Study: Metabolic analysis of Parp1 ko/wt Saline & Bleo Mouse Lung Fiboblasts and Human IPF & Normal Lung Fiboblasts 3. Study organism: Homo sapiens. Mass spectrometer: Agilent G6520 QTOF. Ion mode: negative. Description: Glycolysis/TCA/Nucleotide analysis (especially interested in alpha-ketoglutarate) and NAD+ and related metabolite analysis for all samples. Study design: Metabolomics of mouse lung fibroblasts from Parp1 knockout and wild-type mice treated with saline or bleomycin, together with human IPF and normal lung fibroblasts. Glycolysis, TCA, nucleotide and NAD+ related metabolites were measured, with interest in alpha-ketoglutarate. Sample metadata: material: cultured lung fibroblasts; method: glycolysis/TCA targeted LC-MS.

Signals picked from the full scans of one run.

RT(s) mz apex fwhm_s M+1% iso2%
1361 439.873 6.0e2 31 - -
1361 193.055 5.9e2 18 - -
1361 281.248 5.9e2 15 - -
1361 230.915 5.5e2 5 - -
1361 173.077 5.2e2 8 - -
1361 255.820 4.7e2 26 - -
1362 209.066 5.7e2 10 - -
1363 156.945 9.8e2 55 - -
1363 208.071 7.9e2 49 - -
1363 177.042 4.5e2 16 - -
1364 299.004 6.2e2 18 - -
1364 176.981 6.2e2 15 - -
1364 192.957 4.6e2 24 - -
1365 380.903 7.8e2 23 - -
1365 487.286 7.5e2 31 - -
1365 191.018 6.7e2 17 - -
1366 176.046 8.2e2 7 - -
1366 197.039 6.8e2 13 - -
1366 306.074 4.6e2 15 - -
1367 134.893 8.4e2 35 - -
1368 256.234 8.8e2 34 - -
1368 318.885 5.2e2 13 - -
1368 227.200 4.4e2 20 - -
1370 372.969 5.6e2 21 - -
1371 329.922 8.7e2 21 - -
1372 989.022 5.0e2 8 - -
1373 378.990 6.7e2 23 - -
1373 281.246 5.8e2 24 - -
1373 397.862 4.6e2 18 - -
1374 379.903 5.2e2 6 - -
1375 272.884 1.0e3 15 - -
1375 518.842 4.9e2 11 - -
1376 121.029 6.7e2 7 - -
1376 299.002 6.0e2 8 - -
1376 255.818 5.7e2 12 - -
1378 329.920 8.2e2 19 - -
1379 257.818 6.1e2 12 - -
1381 397.861 6.9e2 48 - -
1381 1005.979 6.3e2 15 - -
1381 186.971 4.9e2 24 - -
